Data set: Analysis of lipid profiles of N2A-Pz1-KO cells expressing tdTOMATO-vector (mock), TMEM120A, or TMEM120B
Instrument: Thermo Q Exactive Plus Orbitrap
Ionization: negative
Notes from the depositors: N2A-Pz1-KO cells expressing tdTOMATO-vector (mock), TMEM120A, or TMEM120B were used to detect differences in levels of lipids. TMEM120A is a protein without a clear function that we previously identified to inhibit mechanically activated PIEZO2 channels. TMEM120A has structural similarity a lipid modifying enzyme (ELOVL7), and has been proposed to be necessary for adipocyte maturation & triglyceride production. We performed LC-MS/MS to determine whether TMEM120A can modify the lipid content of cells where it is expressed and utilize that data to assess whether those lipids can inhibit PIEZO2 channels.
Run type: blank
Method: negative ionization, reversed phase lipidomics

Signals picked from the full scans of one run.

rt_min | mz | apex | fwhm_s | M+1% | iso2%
6.15 | 213.150 | 9.7e4 | 49 | - | -
6.19 | 201.958 | 1.5e5 | 4 | - | -
6.26 | 202.988 | 8.1e4 | 5 | - | -
6.30 | 201.958 | 1.3e5 | 6 | 7 | -
6.37 | 204.943 | 1.4e5 | 11 | - | -
6.38 | 201.958 | 1.3e5 | 4 | - | -
6.38 | 253.145 | 3.3e5 | 12 | 15 | -
6.41 | 211.134 | 9.3e4 | 8 | - | -
6.45 | 211.134 | 9.2e4 | 2 | - | -
6.48 | 201.958 | 1.1e5 | 3 | - | -
6.50 | 461.182 | 2.3e5 | 15 | 31 | 5
6.51 | 444.973 | 1.5e5 | 18 | 12 | -
6.52 | 204.942 | 1.3e5 | 5 | - | -
6.53 | 201.958 | 1.0e5 | 4 | - | -
6.54 | 250.976 | 1.1e5 | 27 | 6 | -
6.61 | 445.187 | 9.0e5 | 12 | 27 | 4
6.63 | 204.942 | 1.4e5 | 12 | - | -
6.63 | 201.958 | 9.8e4 | 3 | - | -
6.65 | 201.958 | 9.6e4 | 4 | - | -
6.66 | 211.134 | 1.2e5 | 14 | - | -
6.70 | 201.958 | 9.8e4 | 6 | - | -
6.77 | 494.969 | 2.3e5 | 37 | 13 | -
6.85 | 204.942 | 1.5e5 | 12 | - | -
6.91 | 239.060 | 2.0e5 | 21 | 8 | 14
6.94 | 201.958 | 8.2e4 | 3 | - | -
7.03 | 203.946 | 8.5e4 | 30 | - | -
7.06 | 211.134 | 1.8e6 | 12 | 14 | -
7.06 | 203.033 | 3.5e5 | 39 | - | -
7.11 | 267.160 | 1.2e5 | 62 | - | -
7.14 | 203.033 | 3.3e5 | 32 | - | -
7.19 | 239.129 | 3.7e5 | 27 | 15 | -
7.19 | 348.275 | 1.3e5 | 32 | - | -
7.20 | 223.134 | 1.1e5 | 14 | 20 | -
7.27 | 204.942 | 1.7e5 | 30 | - | -
7.45 | 293.176 | 2.3e5 | 45 | - | -
7.52 | 204.942 | 1.9e5 | 10 | - | -
7.52 | 236.971 | 1.2e5 | 3 | - | -
7.60 | 241.145 | 1.5e5 | 34 | 15 | -
7.60 | 255.197 | 9.3e4 | 73 | - | -
7.67 | 204.942 | 1.8e5 | 2 | - | -
7.67 | 446.203 | 1.2e5 | 11 | 17 | -
7.67 | 299.081 | 1.1e5 | 11 | - | -
7.71 | 445.199 | 5.5e5 | 12 | - | -
7.73 | 225.150 | 4.0e5 | 36 | - | -
7.75 | 467.244 | 2.5e5 | 22 | 35 | 8
7.76 | 242.082 | 4.6e5 | 31 | 17 | -
7.78 | 362.291 | 1.4e5 | 16 | 24 | -
7.78 | 236.971 | 1.3e5 | 68 | - | -
7.79 | 347.151 | 4.5e5 | 16 | 19 | 7
7.79 | 232.975 | 2.7e5 | 6 | - | -
7.79 | 249.150 | 9.8e4 | 24 | - | -
7.80 | 227.054 | 1.0e5 | 13 | - | -
7.81 | 265.148 | 1.1e7 | 16 | 13 | 5
7.81 | 204.942 | 2.1e5 | 9 | - | -
7.81 | 350.125 | 1.6e5 | 16 | 15 | -
7.82 | 266.147 | 1.0e5 | 12 | - | -
7.84 | 429.154 | 1.4e5 | 14 | 19 | -
7.86 | 299.149 | 8.1e4 | 10 | 18 | -
7.87 | 298.156 | 2.5e5 | 15 | - | -
7.87 | 201.025 | 1.9e5 | 7 | - | -
7.88 | 204.942 | 2.1e5 | 4 | - | -
7.88 | 379.156 | 8.8e4 | 13 | 29 | -
7.90 | 203.946 | 1.2e5 | 110 | - | -
7.91 | 297.153 | 1.4e6 | 16 | - | -
7.91 | 313.078 | 2.0e5 | 12 | - | -
7.92 | 241.145 | 8.4e4 | 6 | - | -
7.93 | 232.975 | 2.1e5 | 19 | 9 | -
7.94 | 204.942 | 2.0e5 | 3 | - | -
7.94 | 491.895 | 1.5e5 | 23 | - | -
7.95 | 201.025 | 1.9e5 | 6 | - | -
7.96 | 487.901 | 9.5e4 | 21 | - | -
7.97 | 318.904 | 4.2e5 | 23 | 9 | -
7.97 | 229.181 | 1.2e5 | 9 | - | -
7.98 | 204.942 | 2.0e5 | 6 | - | -
7.99 | 433.871 | 9.1e4 | 22 | - | -
8.01 | 320.902 | 2.1e5 | 23 | - | -
8.04 | 490.892 | 1.2e6 | 23 | - | -
8.04 | 316.907 | 3.4e5 | 22 | - | -
8.04 | 491.869 | 1.3e5 | 19 | - | -
8.05 | 492.889 | 5.5e5 | 22 | 14 | 24
8.05 | 203.033 | 3.9e5 | 28 | - | -
8.05 | 201.025 | 2.0e5 | 6 | - | -
8.05 | 280.931 | 1.1e5 | 21 | - | -
8.05 | 285.035 | 1.0e5 | 21 | - | -
8.06 | 434.865 | 1.9e5 | 23 | - | -
8.07 | 428.874 | 2.1e6 | 23 | 10 | 80
8.07 | 488.895 | 1.5e6 | 23 | 14 | -
8.07 | 204.942 | 2.2e5 | 2 | - | -
8.07 | 309.174 | 1.4e5 | 12 | 19 | -
8.07 | 282.928 | 1.1e5 | 20 | - | -
8.08 | 426.877 | 1.1e6 | 23 | 10 | -
8.08 | 486.898 | 8.3e5 | 23 | - | -
8.08 | 493.866 | 1.1e5 | 20 | - | -
8.08 | 239.165 | 1.0e5 | 22 | 20 | -
8.11 | 432.868 | 7.4e5 | 23 | - | -
8.11 | 279.163 | 2.4e5 | 15 | - | -
8.11 | 255.160 | 2.0e5 | 29 | - | -
8.12 | 229.181 | 1.6e5 | 19 | - | -
8.13 | 257.176 | 3.9e5 | 19 | - | -
8.13 | 204.942 | 2.3e5 | 5 | - | -
8.14 | 201.025 | 1.7e5 | 5 | - | -
8.17 | 227.054 | 1.2e5 | 19 | - | -
8.18 | 312.172 | 6.2e5 | 5 | 9 | -
8.18 | 234.158 | 2.6e5 | 22 | - | -
8.18 | 241.181 | 9.7e4 | 50 | - | -
8.19 | 239.067 | 2.3e5 | 26 | - | -
8.20 | 204.942 | 2.1e5 | 2 | - | -
8.22 | 311.169 | 4.1e6 | 15 | 18 | 5
8.22 | 233.155 | 1.5e6 | 22 | 1 | 2
8.22 | 393.172 | 2.7e5 | 14 | 19 | -
8.22 | 227.054 | 1.2e5 | 3 | - | -
8.23 | 475.175 | 1.1e5 | 13 | 23 | -
8.27 | 277.181 | 1.4e6 | 17 | 18 | -
8.27 | 204.942 | 2.3e5 | 15 | - | -
8.29 | 218.031 | 1.3e5 | 6 | - | -
8.29 | 215.165 | 8.3e4 | 34 | - | -
8.30 | 219.027 | 1.1e5 | 13 | - | -
8.31 | 218.032 | 1.1e5 | 3 | - | -
8.33 | 243.196 | 8.6e4 | 54 | - | -
8.36 | 271.228 | 3.4e5 | 40 | 21 | -
8.37 | 388.155 | 1.4e5 | 15 | - | -
8.40 | 360.275 | 1.9e5 | 17 | 22 | -
8.46 | 326.187 | 3.1e5 | 4 | - | -
8.48 | 204.942 | 2.0e5 | 10 | - | -
8.48 | 271.191 | 9.8e4 | 17 | 15 | -
8.49 | 293.179 | 4.3e5 | 8 | 16 | 5
8.53 | 227.054 | 1.3e5 | 20 | - | -
8.54 | 327.180 | 1.4e5 | 16 | - | -
8.55 | 229.181 | 1.8e5 | 21 | 19 | -
8.56 | 325.184 | 2.8e6 | 16 | 19 | 2
8.57 | 407.187 | 1.8e5 | 16 | 25 | -
8.58 | 269.212 | 3.6e5 | 52 | - | -
8.59 | 227.054 | 1.2e5 | 7 | - | -
8.64 | 204.942 | 1.9e5 | 15 | - | -
8.70 | 227.054 | 1.0e5 | 2 | - | -
8.77 | 285.207 | 1.4e5 | 16 | - | -
8.79 | 326.188 | 1.6e5 | 9 | - | -
8.88 | 221.155 | 2.3e5 | 11 | - | -
8.89 | 250.145 | 1.6e6 | 14 | 16 | 1
8.90 | 277.144 | 2.3e5 | 13 | 20 | -
8.91 | 227.054 | 1.1e5 | 16 | - | -
8.94 | 339.200 | 1.5e6 | 17 | 20 | 5
8.94 | 421.203 | 1.0e5 | 15 | 26 | -
8.94 | 203.946 | 9.3e4 | 106 | - | -
8.97 | 204.942 | 1.8e5 | 24 | - | -
9.07 | 227.054 | 1.1e5 | 16 | - | -
9.07 | 417.210 | 9.5e4 | 22 | 28 | -
9.13 | 299.223 | 4.3e5 | 12 | - | -
9.14 | 249.150 | 2.3e5 | 10 | - | -
9.19 | 299.259 | 1.6e5 | 23 | 20 | -
9.19 | 239.060 | 2.2e5 | 10 | 7 | 12
9.27 | 213.186 | 8.1e4 | 6 | - | -
9.31 | 205.160 | 1.4e5 | 10 | 20 | -
9.32 | 206.007 | 8.5e4 | 6 | - | -
9.34 | 204.942 | 1.7e5 | 7 | - | -
9.38 | 264.161 | 8.2e5 | 19 | 17 | 2
9.41 | 204.942 | 1.7e5 | 8 | - | -
9.44 | 201.026 | 1.2e5 | 61 | - | -
9.45 | 213.186 | 6.0e5 | 13 | 14 | 1
9.46 | 473.283 | 8.2e4 | 12 | 37 | -
9.48 | 200.174 | 1.1e5 | 7 | 10 | -
9.51 | 281.173 | 1.0e5 | 11 | 20 | -
9.55 | 297.243 | 2.2e5 | 45 | - | -
9.56 | 269.212 | 3.1e5 | 12 | 19 | -
9.58 | 204.942 | 1.7e5 | 19 | - | -
9.70 | 217.035 | 8.7e4 | 23 | - | -
9.80 | 206.007 | 8.3e4 | 26 | - | -
9.87 | 271.228 | 1.0e5 | 30 | 20 | -
9.89 | 239.060 | 2.5e5 | 11 | 7 | -
9.90 | 313.078 | 1.1e5 | 12 | 11 | 19
9.96 | 225.186 | 1.4e5 | 20 | 16 | -
10.02 | 234.976 | 1.3e5 | 6 | - | -
10.16 | 469.029 | 2.3e5 | 254 | - | -
10.16 | 373.010 | 1.6e5 | 256 | - | -
10.16 | 234.976 | 1.2e5 | 7 | - | -
10.16 | 698.288 | 1.0e5 | 10 | - | -
10.18 | 695.313 | 1.7e6 | 11 | 40 | 9
10.18 | 299.201 | 4.7e5 | 11 | 23 | 3
10.18 | 262.038 | 3.0e5 | 118 | - | -
10.18 | 204.942 | 1.7e5 | 25 | - | -
10.18 | 250.976 | 9.0e4 | 45 | - | -
10.19 | 455.013 | 1.0e5 | 238 | - | -
10.21 | 551.032 | 9.3e4 | 242 | - | -
10.22 | 239.202 | 6.8e5 | 11 | - | -
10.24 | 241.217 | 1.4e6 | 12 | 17 | -
10.25 | 387.026 | 4.3e5 | 261 | - | -
10.25 | 291.007 | 1.5e5 | 269 | - | -
10.25 | 240.205 | 1.2e5 | 11 | - | -
10.26 | 234.976 | 1.4e5 | 12 | - | -
10.26 | 220.027 | 1.0e5 | 6 | - | -
10.27 | 263.034 | 1.6e5 | 108 | - | -
10.28 | 206.007 | 8.2e4 | 10 | - | -
10.29 | 204.942 | 1.6e5 | 12 | - | -
10.44 | 206.007 | 9.3e4 | 8 | - | -
10.45 | 234.976 | 1.1e5 | 4 | - | -
10.46 | 313.238 | 9.7e4 | 9 | 21 | -
10.48 | 227.202 | 2.4e6 | 10 | 15 | 1
10.48 | 309.205 | 1.4e5 | 10 | 22 | -
10.51 | 204.942 | 1.6e5 | 6 | - | -
10.54 | 297.243 | 1.3e5 | 12 | - | -
10.56 | 313.078 | 3.6e5 | 10 | 8 | 13
10.57 | 201.026 | 8.2e4 | 12 | - | -
10.58 | 204.942 | 1.6e5 | 7 | - | -
10.59 | 389.291 | 1.6e5 | 12 | 23 | -
10.67 | 234.976 | 1.1e5 | 15 | - | -
10.67 | 521.137 | 9.6e4 | 12 | 28 | -
10.67 | 206.007 | 8.5e4 | 9 | - | -
10.73 | 204.942 | 1.6e5 | 7 | - | -
10.73 | 301.217 | 9.8e4 | 24 | - | -
10.80 | 204.942 | 1.5e5 | 6 | - | -
10.82 | 220.027 | 9.9e4 | 17 | - | -
10.83 | 253.217 | 3.6e5 | 14 | 20 | -
10.87 | 226.058 | 8.1e4 | 5 | - | -
10.88 | 206.007 | 9.4e4 | 8 | - | -
10.90 | 261.042 | 1.5e5 | 116 | - | -
10.92 | 220.027 | 1.0e5 | 7 | - | -
10.93 | 242.221 | 1.5e5 | 11 | 9 | -
10.95 | 204.942 | 1.6e5 | 4 | - | -
10.96 | 241.217 | 9.2e5 | 11 | - | -
10.98 | 204.942 | 1.6e5 | 3 | - | -
10.98 | 234.976 | 1.1e5 | 13 | - | -
11.01 | 220.027 | 1.0e5 | 9 | - | -
11.07 | 204.942 | 1.6e5 | 3 | - | -
11.10 | 206.007 | 8.6e4 | 10 | - | -
11.15 | 204.942 | 1.6e5 | 4 | - | -
11.15 | 267.233 | 1.1e5 | 25 | - | -
11.22 | 449.042 | 1.0e5 | 182 | - | -
11.22 | 206.007 | 9.7e4 | 13 | - | -
11.24 | 204.942 | 1.5e5 | 6 | - | -
11.29 | 204.942 | 1.5e5 | 2 | - | -
11.30 | 227.054 | 2.1e5 | 118 | - | -
11.30 | 367.039 | 1.5e5 | 203 | - | -
11.31 | 285.036 | 1.8e5 | 121 | - | -
11.32 | 204.942 | 2.0e5 | 4 | - | -
11.32 | 203.946 | 9.1e4 | 22 | - | -
11.33 | 221.023 | 1.0e5 | 133 | - | -
11.34 | 365.267 | 9.0e4 | 6 | - | -
11.34 | 277.181 | 8.8e4 | 2 | - | -
11.35 | 204.036 | 1.1e5 | 7 | - | -
11.36 | 226.057 | 1.3e5 | 9 | - | -
11.37 | 283.264 | 2.0e6 | 12 | 20 | -
11.37 | 323.220 | 3.5e5 | 4 | - | -
11.37 | 375.273 | 2.1e5 | 2 | - | -
11.37 | 641.090 | 1.4e5 | 5 | - | -
11.37 | 399.251 | 2.6e5 | 11 | - | -
11.37 | 779.466 | 2.6e5 | 13 | - | -
11.37 | 313.191 | 2.3e5 | 13 | - | -
11.37 | 279.233 | 1.7e5 | 6 | - | -
11.37 | 242.176 | 1.6e5 | 6 | - | -
11.37 | 893.682 | 1.6e5 | 4 | - | -
11.37 | 422.213 | 1.5e5 | 3 | - | -
11.38 | 316.254 | 1.7e6 | 11 | - | -
11.38 | 255.361 | 3.6e5 | 11 | - | -
11.38 | 313.078 | 2.2e5 | 18 | - | -
11.38 | 426.876 | 1.6e5 | 9 | - | -
11.38 | 430.264 | 1.3e5 | 4 | - | -
11.39 | 317.250 | 6.7e6 | 11 | - | -
11.39 | 361.257 | 4.5e6 | 12 | 18 | 3
11.39 | 255.103 | 6.2e5 | 10 | - | -
11.39 | 219.027 | 3.9e5 | 80 | - | -
11.39 | 217.035 | 2.8e5 | 5 | - | -
11.39 | 513.479 | 2.2e5 | 7 | - | -
11.39 | 258.240 | 1.4e5 | 10 | - | -
11.40 | 301.238 | 3.1e5 | 7 | - | -
11.40 | 339.242 | 2.6e5 | 5 | - | -
11.40 | 393.267 | 1.9e5 | 8 | - | -
11.40 | 811.678 | 1.9e5 | 4 | - | -
11.40 | 374.276 | 1.8e5 | 8 | - | -
11.40 | 413.222 | 1.5e5 | 5 | - | -
11.41 | 420.242 | 7.4e5 | 12 | - | -
11.41 | 975.686 | 1.8e5 | 10 | - | -
11.41 | 255.187 | 1.6e5 | 6 | - | -
11.41 | 389.288 | 1.2e5 | 7 | - | -
11.42 | 337.236 | 1.3e7 | 11 | - | -
11.42 | 511.472 | 3.7e6 | 9 | 32 | -
11.42 | 351.220 | 2.3e6 | 11 | - | -
11.42 | 360.261 | 2.2e6 | 12 | - | -
11.42 | 533.454 | 1.3e6 | 9 | 36 | -
11.42 | 318.253 | 1.2e6 | 11 | - | -
11.42 | 317.257 | 3.7e5 | 10 | - | -
11.42 | 333.245 | 2.2e5 | 9 | - | -
11.42 | 221.023 | 1.2e5 | 7 | - | -
11.42 | 256.105 | 1.2e5 | 4 | - | -
11.43 | 395.194 | 2.7e5 | 10 | - | -
11.43 | 780.469 | 1.7e5 | 7 | - | -
11.43 | 255.233 | 2.4e8 | 10 | 17 | 1
11.43 | 419.239 | 2.7e6 | 13 | - | -
11.43 | 315.254 | 1.2e6 | 10 | - | -
11.43 | 616.461 | 3.8e5 | 11 | - | -
11.43 | 428.873 | 2.1e5 | 9 | - | -
11.43 | 613.541 | 1.8e5 | 5 | - | -
11.43 | 534.000 | 9.3e4 | 7 | - | -
11.44 | 338.239 | 2.3e6 | 11 | - | -
11.44 | 501.241 | 8.7e5 | 16 | 27 | -
11.44 | 319.246 | 7.0e5 | 11 | 24 | -
11.44 | 697.462 | 6.7e5 | 10 | 41 | -
11.44 | 417.322 | 6.1e5 | 12 | - | -
11.44 | 365.236 | 4.2e5 | 11 | - | -
11.44 | 353.210 | 2.6e5 | 11 | - | -
11.44 | 318.249 | 2.1e5 | 8 | - | -
11.44 | 431.336 | 1.2e5 | 6 | - | -
11.45 | 218.031 | 3.8e5 | 107 | - | -
11.45 | 361.264 | 3.8e5 | 11 | - | -
11.45 | 359.264 | 3.8e5 | 6 | - | -
11.45 | 352.224 | 3.6e5 | 13 | - | -
11.45 | 340.210 | 2.8e5 | 12 | - | -
11.45 | 409.243 | 1.4e5 | 6 | - | -
11.46 | 583.245 | 3.0e5 | 19 | - | -
11.46 | 395.227 | 2.4e5 | 10 | - | -
11.46 | 422.213 | 1.7e5 | 7 | - | -
11.47 | 615.458 | 1.0e6 | 11 | - | -
11.47 | 893.682 | 1.6e5 | 5 | - | -
11.47 | 405.223 | 1.5e5 | 16 | - | -
11.47 | 313.078 | 8.3e4 | 5 | - | -
11.49 | 203.033 | 8.7e5 | 89 | - | -
11.49 | 375.273 | 1.7e5 | 5 | - | -
11.49 | 418.325 | 1.7e5 | 8 | - | -
11.49 | 431.194 | 1.2e5 | 5 | - | -
11.49 | 258.243 | 9.9e4 | 5 | - | -
11.50 | 429.050 | 2.4e5 | 45 | - | -
11.50 | 481.254 | 2.1e5 | 17 | 38 | -
11.50 | 232.975 | 1.4e5 | 9 | - | -
11.50 | 220.991 | 1.2e5 | 24 | - | -
11.51 | 413.222 | 1.2e5 | 2 | - | -
11.52 | 463.012 | 2.4e5 | 45 | - | -
11.52 | 427.054 | 1.8e5 | 39 | - | -
11.52 | 665.248 | 1.4e5 | 7 | - | -
11.52 | 239.129 | 1.2e5 | 4 | - | -
11.54 | 203.946 | 1.3e5 | 14 | - | -
11.55 | 201.025 | 1.4e5 | 30 | - | -
11.55 | 220.027 | 8.9e4 | 6 | - | -
11.56 | 461.014 | 1.3e5 | 49 | - | -
11.57 | 226.058 | 1.3e5 | 7 | - | -
11.58 | 297.280 | 3.9e5 | 14 | - | -
11.60 | 281.248 | 1.8e6 | 13 | 19 | -
11.61 | 204.942 | 1.7e5 | 44 | - | -
11.61 | 298.283 | 9.0e4 | 13 | - | -
11.62 | 363.251 | 1.4e5 | 13 | 24 | -
11.63 | 220.027 | 9.2e4 | 43 | - | -
11.68 | 261.042 | 8.2e4 | 33 | - | -
11.69 | 223.028 | 1.3e5 | 10 | - | -
11.71 | 239.060 | 5.0e5 | 11 | - | -
11.71 | 201.025 | 1.1e5 | 3 | - | -
11.71 | 206.007 | 9.2e4 | 10 | - | -
11.72 | 313.078 | 1.3e5 | 11 | - | -
11.75 | 431.048 | 1.5e5 | 43 | - | -
11.75 | 373.010 | 1.3e5 | 40 | - | -
11.77 | 206.007 | 1.1e5 | 8 | - | -
11.80 | 351.251 | 1.3e5 | 12 | - | -
11.82 | 227.202 | 1.3e5 | 15 | - | -
11.83 | 269.249 | 1.3e6 | 11 | 20 | -
11.86 | 469.029 | 2.1e5 | 36 | - | -
11.86 | 465.009 | 1.5e5 | 46 | - | -
11.89 | 551.032 | 8.6e4 | 33 | - | -
11.92 | 206.007 | 1.3e5 | 5 | - | -
11.99 | 387.026 | 4.7e5 | 38 | - | -
12.03 | 227.202 | 9.9e4 | 8 | - | -
12.06 | 265.048 | 8.5e4 | 40 | 23 | -
12.08 | 291.007 | 1.6e5 | 40 | - | -
12.09 | 206.007 | 1.3e5 | 4 | - | -
12.12 | 285.036 | 3.1e5 | 42 | - | -
12.12 | 449.042 | 1.4e5 | 37 | - | -
12.13 | 367.038 | 2.2e5 | 39 | 16 | -
12.13 | 206.007 | 1.3e5 | 4 | 9 | -
12.15 | 223.020 | 9.1e5 | 44 | - | -
12.15 | 219.029 | 1.2e5 | 2 | - | -
12.17 | 311.295 | 4.0e5 | 11 | - | -
12.17 | 226.058 | 1.3e5 | 11 | - | -
12.18 | 242.176 | 1.7e5 | 11 | - | -
12.18 | 241.217 | 1.6e5 | 56 | - | -
12.18 | 201.025 | 1.5e5 | 44 | - | -
12.19 | 313.078 | 6.0e5 | 10 | - | -
12.19 | 361.276 | 1.6e5 | 13 | - | -
12.19 | 240.063 | 1.2e5 | 9 | - | -
12.19 | 236.971 | 1.2e5 | 140 | - | -
12.19 | 895.208 | 1.1e5 | 4 | 60 | -
12.19 | 593.122 | 9.6e4 | 8 | - | -
12.19 | 239.129 | 9.6e4 | 5 | - | -
12.20 | 223.028 | 2.9e5 | 6 | - | -
12.20 | 443.066 | 1.6e5 | 21 | - | -
12.20 | 259.999 | 1.2e5 | 10 | - | -
12.20 | 283.413 | 8.2e4 | 3 | - | -
12.20 | 240.059 | 2.6e5 | 7 | - | -
12.20 | 381.241 | 2.5e5 | 8 | - | -
12.20 | 348.280 | 2.3e5 | 8 | - | -
12.20 | 286.273 | 1.6e5 | 3 | - | -
12.20 | 321.238 | 1.1e5 | 8 | - | -
12.20 | 312.299 | 1.0e5 | 7 | - | -
12.21 | 203.033 | 1.2e6 | 44 | - | -
12.21 | 538.411 | 4.4e5 | 11 | 44 | -
12.21 | 423.226 | 2.6e5 | 11 | - | -
12.21 | 591.288 | 1.8e5 | 10 | - | -
12.21 | 477.027 | 1.6e5 | 25 | - | -
12.21 | 266.151 | 1.3e5 | 11 | - | -
12.21 | 240.979 | 1.2e5 | 89 | - | -
12.21 | 459.225 | 1.1e5 | 4 | - | -
12.22 | 365.267 | 1.2e7 | 11 | 24 | 2
12.22 | 239.060 | 1.2e6 | 10 | - | -
12.22 | 343.285 | 1.0e6 | 10 | - | -
12.22 | 393.267 | 4.9e5 | 11 | - | -
